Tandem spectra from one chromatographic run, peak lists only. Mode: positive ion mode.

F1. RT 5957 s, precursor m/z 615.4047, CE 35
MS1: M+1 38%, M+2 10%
221.1802,3 / 261.1887,4 / 287.2640,4 / 311.3111,4 / 327.1366,4 / 364.2168,3 / 389.1573,5 / 429.2789,18 / 443.2599,4 / 447.2723,9 / 455.3601,4 / 557.4363,40 / 579.4413,4 / 597.3939,100

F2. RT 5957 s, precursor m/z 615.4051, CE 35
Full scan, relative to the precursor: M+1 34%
221.0313,5 / 247.1593,5 / 285.1724,5 / 299.1639,5 / 353.1947,5 / 377.3167,8 / 389.3915,9 / 429.3128,17 / 497.5341,6 / 513.3309,6 / 539.4616,7 / 557.3474,43 / 587.6008,5 / 597.4223,100

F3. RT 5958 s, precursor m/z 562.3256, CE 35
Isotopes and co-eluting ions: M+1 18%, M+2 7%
190.9365,6 / 235.0793,7 / 264.8999,6 / 265.9627,13 / 267.0668,7 / 309.0976,5 / 310.0577,11 / 311.1379,8 / 365.0681,98 / 366.1404,100 / 367.1939,30 / 527.8218,65 / 528.9865,22 / 545.4738,5

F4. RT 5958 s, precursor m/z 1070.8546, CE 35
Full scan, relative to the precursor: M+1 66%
419.3563,16 / 496.4398,100 / 497.4106,20

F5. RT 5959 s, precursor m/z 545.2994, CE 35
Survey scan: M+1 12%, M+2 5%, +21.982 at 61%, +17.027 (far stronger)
178.8412,3 / 247.2180,5 / 287.3405,4 / 322.9706,7 / 394.2891,100 / 409.2864,3 / 419.3669,5 / 445.3404,3 / 453.2506,4 / 463.3453,5 / 483.8262,4 / 485.2333,4 / 527.1979,51 / 528.0650,3

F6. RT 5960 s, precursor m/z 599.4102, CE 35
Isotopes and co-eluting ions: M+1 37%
209.0718,16 / 263.1915,16 / 299.1122,26 / 365.3044,23 / 377.3701,44 / 417.4170,20 / 431.4203,41 / 515.3052,19 / 523.5071,21 / 541.5096,55 / 557.5927,27 / 563.4337,31 / 580.9282,18 / 581.5552,100

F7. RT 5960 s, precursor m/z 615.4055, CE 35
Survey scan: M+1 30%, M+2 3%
221.1606,7 / 261.2044,6 / 307.3789,18 / 308.3181,5 / 311.2371,5 / 389.2265,5 / 429.3435,16 / 445.4339,4 / 447.3308,4 / 555.4781,5 / 557.4899,41 / 579.3826,9 / 596.8165,5 / 597.4672,100

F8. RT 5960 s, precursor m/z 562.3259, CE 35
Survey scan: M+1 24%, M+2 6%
191.1171,9 / 234.8699,9 / 264.9290,8 / 266.0026,8 / 266.9766,12 / 310.0192,9 / 311.0180,11 / 353.8678,5 / 365.1039,100 / 366.1651,81 / 367.1006,45 / 527.2003,14 / 528.0112,37 / 528.8686,41

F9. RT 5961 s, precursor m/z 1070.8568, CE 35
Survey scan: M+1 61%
419.3425,16 / 420.2765,3 / 496.4339,100 / 497.3793,21

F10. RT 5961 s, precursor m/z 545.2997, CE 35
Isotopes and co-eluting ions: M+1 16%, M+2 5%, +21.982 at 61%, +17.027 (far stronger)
216.2496,5 / 267.0266,5 / 294.2082,34 / 295.3367,7 / 297.3528,12 / 392.3329,4 / 394.3151,100 / 395.6596,5 / 413.4036,9 / 445.1432,5 / 495.2980,4 / 509.2807,6 / 526.5108,13 / 527.3154,31

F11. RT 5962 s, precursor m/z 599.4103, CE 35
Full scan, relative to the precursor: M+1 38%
233.2087,14 / 249.0627,16 / 299.2892,18 / 339.3474,15 / 364.2560,12 / 365.3313,12 / 377.2618,39 / 417.3220,17 / 431.2103,25 / 459.3907,16 / 515.5561,13 / 541.4216,43 / 557.2762,16 / 581.4326,100

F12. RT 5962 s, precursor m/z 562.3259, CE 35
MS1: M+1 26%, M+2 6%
191.0712,7 / 235.0012,10 / 264.9283,6 / 265.9854,10 / 267.0903,10 / 309.0101,6 / 310.0445,8 / 311.0831,9 / 365.1041,100 / 366.1176,84 / 367.0682,49 / 527.1406,10 / 527.8750,35 / 528.8391,43

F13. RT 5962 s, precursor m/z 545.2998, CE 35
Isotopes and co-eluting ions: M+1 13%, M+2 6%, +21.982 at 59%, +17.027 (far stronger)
323.3435,8 / 356.9119,6 / 381.0827,7 / 385.4081,6 / 393.1455,7 / 394.2933,100 / 421.1135,10 / 483.7311,7 / 485.3085,11 / 487.2175,9 / 509.3667,6 / 509.9697,6 / 526.7034,18 / 527.4522,50

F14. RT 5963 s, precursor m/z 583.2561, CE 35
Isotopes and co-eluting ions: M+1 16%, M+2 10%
287.2266,12 / 313.9700,16 / 336.1855,9 / 339.2202,13 / 396.4109,12 / 414.3642,16 / 428.7933,10 / 482.4737,13 / 497.5469,10 / 522.2494,12 / 524.5322,19 / 540.3711,11 / 564.4764,100 / 565.3321,25

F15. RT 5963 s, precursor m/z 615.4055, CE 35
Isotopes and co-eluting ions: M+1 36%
307.2625,9 / 310.9898,4 / 348.6725,4 / 365.0878,5 / 390.4443,9 / 429.2921,4 / 430.3807,14 / 454.4102,4 / 540.2484,5 / 556.5057,6 / 557.5437,7 / 558.4707,31 / 580.5062,4 / 598.4056,100

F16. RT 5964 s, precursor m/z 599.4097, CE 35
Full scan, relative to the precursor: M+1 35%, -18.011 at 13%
209.1712,16 / 221.1120,14 / 313.3600,15 / 364.2805,15 / 365.4523,18 / 377.3052,63 / 391.1904,15 / 417.3492,36 / 431.3745,47 / 459.2824,17 / 541.4354,71 / 557.3664,21 / 563.5637,33 / 581.4734,100

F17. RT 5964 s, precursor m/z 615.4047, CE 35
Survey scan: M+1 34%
271.2220,3 / 308.2339,4 / 356.2832,3 / 365.3175,7 / 378.4175,3 / 429.4288,4 / 430.3163,8 / 516.2562,3 / 540.4505,5 / 556.6197,3 / 557.8807,7 / 558.5228,37 / 598.4643,100

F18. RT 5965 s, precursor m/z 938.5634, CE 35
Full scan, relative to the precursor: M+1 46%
418.2493,67 / 431.2433,90 / 432.2384,39 / 606.6037,61 / 685.3611,43 / 688.2810,100 / 879.5755,81 / 888.5024,78 / 919.9207,47

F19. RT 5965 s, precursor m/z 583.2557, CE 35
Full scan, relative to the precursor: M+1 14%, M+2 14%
235.0347,7 / 283.2174,12 / 316.2494,8 / 339.2087,10 / 361.4211,8 / 396.3456,10 / 414.3135,25 / 498.2734,8 / 506.4127,10 / 524.4700,9 / 536.4752,7 / 540.3990,12 / 564.4266,100 / 565.4976,28

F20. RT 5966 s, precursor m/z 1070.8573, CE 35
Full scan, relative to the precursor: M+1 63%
419.3096,16 / 496.3741,100 / 497.3594,7

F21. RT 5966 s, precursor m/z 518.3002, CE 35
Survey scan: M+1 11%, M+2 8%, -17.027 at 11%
232.9979,3 / 264.9323,9 / 309.0966,8 / 321.0317,100 / 352.7444,5 / 481.9575,7 / 482.9163,44 / 500.8011,8

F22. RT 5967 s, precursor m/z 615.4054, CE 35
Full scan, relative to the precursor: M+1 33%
259.1669,5 / 262.2460,6 / 276.2039,4 / 310.2378,6 / 365.3856,6 / 378.1981,5 / 388.9905,4 / 430.4074,21 / 446.3439,5 / 448.4525,5 / 540.4575,5 / 558.4369,70 / 597.9152,7 / 598.5369,100

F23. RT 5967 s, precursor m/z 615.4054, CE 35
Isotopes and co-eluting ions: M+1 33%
299.0931,6 / 323.2421,7 / 391.4563,6 / 393.0262,7 / 430.2969,7 / 431.4195,24 / 499.6642,6 / 525.3868,7 / 531.4006,7 / 557.1542,6 / 557.8109,12 / 559.2889,20 / 575.8723,10 / 599.5287,100

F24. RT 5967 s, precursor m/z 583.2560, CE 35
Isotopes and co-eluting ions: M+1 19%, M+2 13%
255.0536,10 / 283.2509,13 / 326.3798,8 / 395.0588,12 / 414.5007,11 / 440.3494,8 / 482.5027,8 / 506.5267,9 / 522.7432,12 / 524.0501,11 / 540.2498,9 / 546.7971,10 / 564.3839,100 / 565.3762,29

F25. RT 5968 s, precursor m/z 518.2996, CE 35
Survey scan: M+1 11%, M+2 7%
187.1559,3 / 208.2535,5 / 232.9363,7 / 265.2025,10 / 266.1476,15 / 268.2844,100 / 269.0807,8 / 309.2106,6 / 321.0144,80 / 482.7070,32 / 500.4243,13

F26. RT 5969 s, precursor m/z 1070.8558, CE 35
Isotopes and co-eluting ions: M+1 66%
419.3580,15 / 496.3810,100 / 497.4143,6

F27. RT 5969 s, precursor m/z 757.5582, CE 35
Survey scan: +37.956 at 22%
243.0663,18 / 442.4180,16 / 478.5040,55 / 496.4489,100 / 500.5954,46 / 501.4563,50 / 509.3583,15 / 613.5792,23 / 645.3313,19 / 646.0394,24 / 669.4742,14 / 685.7845,23 / 738.5272,16 / 739.4516,15

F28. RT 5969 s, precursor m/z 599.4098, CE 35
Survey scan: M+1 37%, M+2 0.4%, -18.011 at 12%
209.0685,29 / 322.2209,16 / 377.2733,32 / 378.0602,39 / 379.2783,20 / 390.0668,17 / 414.4006,26 / 418.4624,34 / 512.1549,31 / 542.4614,45 / 558.4427,20 / 564.4256,29 / 582.3954,91 / 583.2766,100

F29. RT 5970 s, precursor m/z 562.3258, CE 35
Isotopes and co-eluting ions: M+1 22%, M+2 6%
191.0258,4 / 234.9176,7 / 265.0778,13 / 309.0157,10 / 352.8499,5 / 365.1478,100 / 526.1456,5 / 526.9733,27

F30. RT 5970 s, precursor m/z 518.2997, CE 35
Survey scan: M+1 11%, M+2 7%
233.0221,4 / 265.0857,10 / 268.2653,8 / 309.1619,3 / 321.1090,100 / 352.7731,7 / 482.2183,6 / 482.9401,37 / 500.9618,4

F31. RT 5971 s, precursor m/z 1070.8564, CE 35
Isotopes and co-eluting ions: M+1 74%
419.3481,15 / 496.3619,100 / 497.3911,6

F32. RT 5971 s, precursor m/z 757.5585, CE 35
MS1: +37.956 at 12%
313.3892,21 / 478.7712,52 / 496.4105,41 / 500.3889,100 / 505.3522,32 / 529.2386,16 / 541.2969,32 / 593.4386,22 / 695.5763,18 / 696.6913,17 / 697.7172,74 / 729.9008,31 / 739.4061,26 / 740.0732,17

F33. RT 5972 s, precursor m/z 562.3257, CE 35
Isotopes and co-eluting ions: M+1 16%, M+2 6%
191.0435,5 / 235.0081,7 / 265.0325,12 / 308.9877,11 / 352.8810,3 / 365.0259,100 / 526.0515,5 / 526.8524,33

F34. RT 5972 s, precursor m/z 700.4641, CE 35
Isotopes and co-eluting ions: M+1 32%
309.3384,5 / 413.2215,4 / 485.3469,6 / 503.3551,100 / 629.4171,4 / 647.3985,64 / 664.8358,10 / 665.5234,9 / 682.3171,4

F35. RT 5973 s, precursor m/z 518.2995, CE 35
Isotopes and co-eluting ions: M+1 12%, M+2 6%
232.9388,6 / 234.1331,3 / 265.0607,8 / 266.0123,10 / 296.3564,9 / 309.0253,5 / 310.1836,6 / 321.0831,95 / 322.2005,100 / 352.6946,4 / 353.7830,11 / 483.0748,31 / 483.9292,73 / 501.5871,17

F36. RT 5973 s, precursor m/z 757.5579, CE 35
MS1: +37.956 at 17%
252.9261,12 / 334.4146,16 / 470.9332,9 / 478.4211,31 / 496.3778,100 / 500.1919,43 / 501.5002,33 / 522.4742,10 / 543.1154,10 / 574.1956,23 / 643.7254,19 / 645.5203,55 / 724.6373,12 / 739.5978,32

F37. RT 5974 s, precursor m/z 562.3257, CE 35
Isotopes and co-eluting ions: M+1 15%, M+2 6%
191.0106,5 / 235.0002,8 / 264.9619,13 / 309.1411,12 / 352.9240,4 / 365.0319,100 / 526.1893,7 / 526.8631,29

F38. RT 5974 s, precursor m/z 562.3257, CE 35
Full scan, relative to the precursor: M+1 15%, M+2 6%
191.0189,3 / 234.9220,7 / 264.9627,10 / 309.0209,9 / 352.9509,4 / 365.0810,100 / 366.1372,9 / 526.0742,5 / 526.8456,40 / 528.0458,3 / 544.4692,3

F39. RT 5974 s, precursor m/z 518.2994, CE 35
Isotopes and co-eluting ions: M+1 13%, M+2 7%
233.0055,5 / 234.0443,4 / 264.7646,5 / 266.0564,11 / 308.8585,4 / 310.0314,8 / 321.0984,82 / 322.0766,100 / 353.0500,3 / 353.8249,9 / 482.5169,7 / 483.7934,81 / 501.2998,9 / 502.0598,8

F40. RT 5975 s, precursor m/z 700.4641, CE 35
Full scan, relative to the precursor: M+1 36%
309.2720,8 / 503.3716,100 / 629.4025,5 / 647.3795,59 / 664.7043,8 / 665.3824,11 / 682.5490,7

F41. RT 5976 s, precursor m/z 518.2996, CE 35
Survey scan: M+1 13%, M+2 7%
189.0258,4 / 265.0049,7 / 266.0131,16 / 269.3010,4 / 296.3489,8 / 310.1263,13 / 320.9938,82 / 322.0826,100 / 352.8286,7 / 353.9313,11 / 411.6877,10 / 482.9574,16 / 483.9348,81 / 501.8239,17

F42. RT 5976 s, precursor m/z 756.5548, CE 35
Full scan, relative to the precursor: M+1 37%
346.3242,21 / 405.3730,17 / 496.5106,99 / 500.3643,100 / 510.2183,13 / 518.4549,16 / 519.4194,13 / 531.6473,13 / 593.4555,15 / 596.9629,37 / 599.6598,18 / 644.1728,50 / 671.4631,25 / 737.4601,14

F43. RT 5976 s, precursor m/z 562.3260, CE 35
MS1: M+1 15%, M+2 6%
235.0018,7 / 264.9876,9 / 309.0432,8 / 310.0621,4 / 352.8262,4 / 365.0442,100 / 366.1310,22 / 526.3580,10 / 526.9932,30 / 528.0578,9 / 544.5573,5

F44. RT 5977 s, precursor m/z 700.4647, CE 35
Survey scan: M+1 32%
309.3629,4 / 485.2322,3 / 503.3114,100 / 647.3745,56 / 664.6230,6 / 665.3140,13 / 682.4908,3

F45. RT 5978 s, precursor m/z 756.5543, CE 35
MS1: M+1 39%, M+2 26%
267.0042,7 / 388.7909,6 / 451.2930,7 / 455.2069,8 / 461.0026,6 / 478.4863,21 / 496.5356,42 / 500.3784,100 / 594.4822,11 / 615.5271,11 / 643.5573,31 / 644.4913,16 / 723.8828,8 / 738.5927,7

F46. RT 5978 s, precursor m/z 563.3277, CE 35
191.0818,4 / 234.8986,6 / 264.9023,11 / 309.0526,8 / 352.8228,4 / 365.0226,100 / 366.1857,17 / 526.0752,6 / 526.8326,33 / 527.8962,8 / 544.7998,4

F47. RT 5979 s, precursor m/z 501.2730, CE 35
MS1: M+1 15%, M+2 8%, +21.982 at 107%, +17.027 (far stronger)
227.1423,30 / 251.2665,21 / 283.3454,33 / 299.2705,28 / 313.2167,23 / 341.2267,34 / 386.8955,47 / 417.4638,35 / 427.4686,39 / 441.1517,26 / 443.3060,23 / 457.3317,26 / 483.3815,100 / 484.0833,36

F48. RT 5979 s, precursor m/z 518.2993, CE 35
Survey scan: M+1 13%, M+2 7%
232.9167,5 / 266.1080,4 / 267.0419,15 / 310.9977,13 / 321.0289,100 / 322.0984,44 / 323.0762,76 / 354.8207,12 / 483.0179,4 / 483.7077,4 / 484.3974,34 / 485.0255,78 / 501.4739,5 / 502.7154,18

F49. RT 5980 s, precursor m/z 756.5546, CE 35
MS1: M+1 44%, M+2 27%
341.0969,11 / 367.3637,5 / 478.4130,36 / 496.1846,33 / 500.4741,100 / 542.1102,5 / 582.5515,5 / 600.9268,6 / 615.7701,9 / 637.9843,9 / 639.3823,9 / 643.5627,30 / 697.6312,9 / 714.7714,6

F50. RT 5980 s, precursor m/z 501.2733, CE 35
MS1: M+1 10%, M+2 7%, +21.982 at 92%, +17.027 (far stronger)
157.8809,43 / 165.0843,18 / 182.9987,39 / 213.0476,18 / 249.0554,25 / 263.2369,38 / 371.3016,19 / 406.9525,16 / 409.3883,33 / 457.7158,24 / 459.1587,27 / 465.2393,39 / 483.3132,100 / 484.5313,16

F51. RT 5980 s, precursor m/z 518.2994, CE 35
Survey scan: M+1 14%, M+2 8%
191.1124,4 / 233.1029,3 / 234.9965,4 / 266.2010,4 / 267.1121,14 / 311.0770,9 / 321.0393,100 / 322.0930,48 / 323.0707,66 / 354.8748,10 / 412.6897,3 / 483.2551,5 / 501.7264,7 / 502.7573,14

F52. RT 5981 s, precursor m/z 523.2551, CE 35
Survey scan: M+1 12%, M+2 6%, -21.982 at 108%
261.0311,7 / 320.9994,13 / 322.1449,40 / 323.1227,70 / 324.1803,24 / 325.1330,18 / 356.9604,9 / 433.2907,20 / 434.4606,8 / 486.9100,100 / 487.9421,23 / 504.3845,26 / 505.2225,31 / 523.2618,33

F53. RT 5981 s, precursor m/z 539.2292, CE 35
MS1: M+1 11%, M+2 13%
253.1441,24 / 264.3098,19 / 281.3119,30 / 299.1957,23 / 307.3605,18 / 313.3918,34 / 421.3293,40 / 476.4112,20 / 485.4515,17 / 492.6683,19 / 497.5583,27 / 502.4684,21 / 520.5500,88 / 521.4756,100

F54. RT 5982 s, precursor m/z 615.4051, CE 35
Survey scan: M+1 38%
221.0975,6 / 261.2491,7 / 311.2822,4 / 351.2122,5 / 377.2682,6 / 389.2880,8 / 429.3201,21 / 447.1965,4 / 497.3323,5 / 539.3657,5 / 555.4493,5 / 557.4652,32 / 579.4761,6 / 597.4238,100

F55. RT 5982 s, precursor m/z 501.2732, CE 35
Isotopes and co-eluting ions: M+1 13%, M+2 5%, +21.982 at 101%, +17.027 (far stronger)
220.8661,41 / 227.2259,38 / 271.0242,30 / 300.0656,15 / 343.2740,36 / 373.1854,29 / 390.3312,62 / 397.3540,15 / 413.0846,43 / 426.9908,32 / 443.3853,43 / 465.3609,14 / 483.5257,100 / 484.3199,14

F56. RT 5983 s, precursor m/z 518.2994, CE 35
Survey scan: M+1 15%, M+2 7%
232.8724,5 / 267.0571,15 / 270.3383,10 / 296.3444,14 / 297.3348,5 / 311.1071,11 / 321.0535,100 / 322.1230,39 / 323.1508,67 / 353.8758,5 / 354.8403,9 / 484.1248,30 / 485.0068,76 / 502.7144,14

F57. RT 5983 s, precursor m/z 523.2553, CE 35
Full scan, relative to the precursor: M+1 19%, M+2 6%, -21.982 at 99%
261.1396,10 / 313.0021,12 / 321.1852,26 / 322.3174,64 / 323.1418,100 / 324.1276,49 / 325.1597,24 / 433.0930,11 / 486.0451,13 / 486.8870,87 / 487.7133,12 / 491.1675,9 / 504.5990,47 / 505.4494,23

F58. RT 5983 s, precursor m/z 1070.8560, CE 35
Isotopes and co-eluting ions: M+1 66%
419.3682,15 / 496.3973,100 / 497.4088,19

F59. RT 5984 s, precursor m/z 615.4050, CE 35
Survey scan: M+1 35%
221.1763,5 / 261.2584,4 / 287.2698,3 / 371.3085,4 / 377.2533,5 / 389.3159,7 / 429.3465,21 / 445.3459,3 / 447.3806,4 / 497.4728,4 / 513.3986,4 / 557.4144,28 / 597.3806,100

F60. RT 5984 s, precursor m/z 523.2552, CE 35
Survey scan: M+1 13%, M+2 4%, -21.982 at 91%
261.2951,9 / 297.3626,8 / 321.0598,46 / 322.0809,46 / 323.1394,100 / 324.1830,42 / 325.0035,14 / 361.2438,8 / 433.3754,12 / 486.0812,26 / 486.8351,89 / 487.8559,19 / 503.9444,13 / 504.9108,63

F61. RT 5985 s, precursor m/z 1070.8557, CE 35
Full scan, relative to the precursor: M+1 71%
419.2825,16 / 496.4056,100 / 497.3915,20

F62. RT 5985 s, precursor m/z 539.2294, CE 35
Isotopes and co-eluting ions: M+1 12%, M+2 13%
164.8620,7 / 191.0061,13 / 207.1978,9 / 257.3073,13 / 288.8455,14 / 313.3583,17 / 433.4525,8 / 479.4877,19 / 481.4122,7 / 485.4427,7 / 492.9896,10 / 503.5319,21 / 520.1410,38 / 521.3397,100

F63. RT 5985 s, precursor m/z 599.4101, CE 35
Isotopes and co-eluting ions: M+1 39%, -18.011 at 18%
209.1436,17 / 274.2610,14 / 284.2302,13 / 300.7971,14 / 378.2719,28 / 418.4884,15 / 431.2103,21 / 432.2651,20 / 522.2546,20 / 540.7391,18 / 542.2791,49 / 564.6345,34 / 582.4237,100 / 583.2702,50

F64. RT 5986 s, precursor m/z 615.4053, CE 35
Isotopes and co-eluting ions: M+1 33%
221.1080,5 / 247.2727,3 / 261.1801,4 / 285.1951,3 / 299.2807,3 / 351.3588,3 / 363.3260,3 / 377.3647,6 / 389.2593,4 / 429.3612,23 / 445.4565,3 / 539.4459,4 / 557.4753,32 / 597.4198,100

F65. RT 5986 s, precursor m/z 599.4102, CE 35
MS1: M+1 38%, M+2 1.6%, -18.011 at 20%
209.1174,8 / 223.2168,8 / 233.1568,10 / 311.3154,9 / 377.3367,27 / 379.2797,9 / 391.3730,8 / 417.4429,14 / 431.5240,17 / 459.3950,9 / 541.4428,20 / 557.5335,18 / 563.3725,15 / 581.5150,100

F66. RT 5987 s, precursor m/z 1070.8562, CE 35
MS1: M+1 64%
419.3445,16 / 496.3757,100 / 497.3740,20

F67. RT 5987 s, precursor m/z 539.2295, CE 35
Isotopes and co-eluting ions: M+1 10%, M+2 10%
256.8793,36 / 283.2891,53 / 287.1118,52 / 313.1528,29 / 325.0967,36 / 365.2657,27 / 409.3644,38 / 415.4884,26 / 485.3028,30 / 503.2233,32 / 507.2105,52 / 509.5003,25 / 520.5031,100 / 521.4319,81

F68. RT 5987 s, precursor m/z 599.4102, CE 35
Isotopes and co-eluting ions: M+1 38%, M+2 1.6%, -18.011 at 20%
233.2612,11 / 288.3378,10 / 299.3388,10 / 305.1816,9 / 363.3914,13 / 378.2909,18 / 417.4576,12 / 418.5112,16 / 432.5067,13 / 516.1341,9 / 542.4944,43 / 564.3798,17 / 582.3909,100 / 583.4208,42

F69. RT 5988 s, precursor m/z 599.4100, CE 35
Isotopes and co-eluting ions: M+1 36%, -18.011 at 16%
209.1594,15 / 221.1534,14 / 232.9281,12 / 249.3017,11 / 377.2948,38 / 391.3719,11 / 417.4125,17 / 431.3053,23 / 459.2765,12 / 499.3618,13 / 541.3787,44 / 557.5314,14 / 563.4784,16 / 581.4785,100

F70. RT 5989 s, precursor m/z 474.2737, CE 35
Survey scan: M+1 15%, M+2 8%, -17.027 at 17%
189.1486,7 / 277.1906,100 / 366.0336,6 / 366.8363,38 / 438.8167,27 / 456.4181,31 / 457.1154,19

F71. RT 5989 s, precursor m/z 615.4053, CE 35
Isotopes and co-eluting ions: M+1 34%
221.2430,4 / 234.8359,5 / 300.2292,4 / 307.3752,5 / 352.2795,5 / 354.2646,4 / 378.2220,5 / 390.4713,6 / 430.3398,11 / 446.3442,5 / 557.6241,12 / 558.5325,41 / 580.4019,6 / 598.3646,100

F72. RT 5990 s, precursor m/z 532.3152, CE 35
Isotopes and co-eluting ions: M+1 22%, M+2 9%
189.0970,7 / 190.9891,5 / 221.1328,5 / 232.9143,14 / 265.0041,16 / 309.1174,11 / 321.0385,100 / 352.9090,4 / 482.9158,14

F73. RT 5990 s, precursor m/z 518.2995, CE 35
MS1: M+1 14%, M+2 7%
233.0373,5 / 264.9332,9 / 309.1305,7 / 321.0353,100 / 352.9069,6 / 482.0276,8 / 482.8668,44 / 500.7115,7

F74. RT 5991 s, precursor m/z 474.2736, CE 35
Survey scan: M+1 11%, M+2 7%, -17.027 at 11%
189.1228,6 / 277.1196,100 / 365.9817,3 / 366.8794,34 / 438.3500,8 / 439.0096,15 / 455.8532,7 / 456.7577,40

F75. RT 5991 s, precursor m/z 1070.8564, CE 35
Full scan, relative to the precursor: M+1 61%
419.3654,17 / 496.3927,100 / 497.3236,6

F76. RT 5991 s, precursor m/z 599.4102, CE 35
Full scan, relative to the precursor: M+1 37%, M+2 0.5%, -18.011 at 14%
209.0009,8 / 261.0598,8 / 263.3042,9 / 273.3095,10 / 364.2863,7 / 365.3303,10 / 377.3965,15 / 417.4249,10 / 431.3773,20 / 459.3799,9 / 541.4806,19 / 557.5976,11 / 563.4672,12 / 581.3568,100

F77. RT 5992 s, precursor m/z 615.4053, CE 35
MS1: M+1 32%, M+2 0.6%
221.2487,4 / 261.2964,3 / 287.2591,6 / 311.2667,4 / 378.2302,3 / 390.3875,6 / 408.1616,4 / 430.4169,11 / 446.3942,6 / 447.4960,4 / 540.3180,4 / 558.3206,36 / 580.6188,6 / 598.3288,100

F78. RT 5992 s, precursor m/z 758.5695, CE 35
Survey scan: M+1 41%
382.3893,4 / 446.4476,6 / 478.3853,44 / 496.3238,69 / 497.3614,10 / 501.6529,11 / 502.4412,100 / 520.2975,11 / 541.7205,3 / 561.5629,4 / 573.7759,5 / 575.6808,18 / 665.5327,9 / 672.8506,7

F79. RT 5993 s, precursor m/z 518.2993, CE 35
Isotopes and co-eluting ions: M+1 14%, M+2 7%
233.0569,5 / 265.0167,10 / 309.1361,8 / 321.1465,100 / 352.7598,6 / 481.8041,5 / 482.8478,48 / 500.1434,3 / 500.8281,5

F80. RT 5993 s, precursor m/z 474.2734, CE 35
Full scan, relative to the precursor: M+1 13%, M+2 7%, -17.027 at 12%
189.0651,6 / 277.1099,100 / 366.2061,13 / 366.8302,27 / 438.8328,24 / 455.4002,6 / 456.6557,38

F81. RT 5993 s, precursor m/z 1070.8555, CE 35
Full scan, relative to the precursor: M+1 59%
419.3202,16 / 496.3582,100 / 497.3752,5

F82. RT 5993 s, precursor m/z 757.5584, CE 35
341.1854,17 / 478.5494,49 / 496.7427,92 / 497.5984,39 / 501.5221,100 / 557.5697,24 / 571.2254,20 / 573.8320,18 / 615.3724,32 / 640.9918,23 / 643.3049,23 / 645.3758,37 / 738.7746,23 / 739.6437,26

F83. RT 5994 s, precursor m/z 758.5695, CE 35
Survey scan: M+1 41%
436.1742,3 / 478.5482,63 / 496.4568,71 / 500.7226,8 / 501.5104,6 / 502.3019,100 / 503.0621,8 / 511.1643,6 / 525.6926,4 / 530.1249,12 / 575.5244,14 / 705.6213,7 / 712.4694,9 / 739.7723,5

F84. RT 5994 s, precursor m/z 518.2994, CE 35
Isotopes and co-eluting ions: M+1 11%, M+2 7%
233.1261,4 / 264.9424,9 / 309.0980,7 / 321.0548,100 / 352.8046,7 / 482.1053,5 / 482.8568,51 / 500.8802,6

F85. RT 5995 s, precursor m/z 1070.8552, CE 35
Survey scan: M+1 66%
419.2904,15 / 496.4011,100 / 497.4173,4

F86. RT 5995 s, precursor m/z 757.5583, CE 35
226.1636,13 / 496.3834,32 / 497.0787,13 / 500.3075,100 / 501.4558,53 / 517.1209,13 / 574.6299,15 / 599.4484,16 / 623.4329,13 / 627.1035,12 / 645.3552,23 / 653.4907,12 / 681.2191,13 / 739.7656,66

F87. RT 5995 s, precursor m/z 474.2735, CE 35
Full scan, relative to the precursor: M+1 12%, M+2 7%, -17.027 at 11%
189.1013,6 / 277.0579,100 / 278.0849,76 / 366.0796,3 / 366.8118,20 / 367.9196,43 / 438.7250,3 / 439.8831,43 / 456.3541,8 / 457.0231,8 / 457.6508,73 / 459.2903,3

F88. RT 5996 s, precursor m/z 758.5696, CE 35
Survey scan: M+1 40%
478.4318,62 / 479.4694,4 / 496.3409,74 / 500.5279,6 / 502.3929,100 / 520.3123,18 / 575.5309,12 / 590.4695,11 / 654.5681,3 / 697.7994,6

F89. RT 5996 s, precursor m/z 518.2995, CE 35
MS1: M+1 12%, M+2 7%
232.9485,6 / 233.8975,4 / 264.8174,8 / 266.0736,15 / 309.1169,5 / 310.1844,9 / 321.0732,94 / 322.1396,100 / 353.1268,6 / 353.8599,6 / 411.8404,4 / 483.7627,97 / 500.4113,4 / 501.5498,23

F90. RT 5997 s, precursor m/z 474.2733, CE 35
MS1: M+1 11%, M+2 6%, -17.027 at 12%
188.9877,8 / 190.1411,4 / 277.0496,94 / 278.0546,100 / 310.0887,4 / 366.3140,12 / 366.9734,17 / 367.8829,44 / 439.0489,4 / 439.9199,41

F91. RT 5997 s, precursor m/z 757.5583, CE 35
285.3569,19 / 297.1331,21 / 478.5667,33 / 479.3054,26 / 496.5130,48 / 497.3995,78 / 500.3802,100 / 501.2862,51 / 532.3210,23 / 561.3952,22 / 573.3815,18 / 697.8544,21 / 720.3351,22 / 739.3906,54

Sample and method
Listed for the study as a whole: Petroselinum crispum, blank sample
Mass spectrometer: LTQ-FT (Thermo Fisher Scientific)
This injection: organism: Petroselinum crispum; tissue: shoot; cultivar: Paramount; treatment: greenhouse grown, 34S labeled
Title: LC-MS analysis of parsley
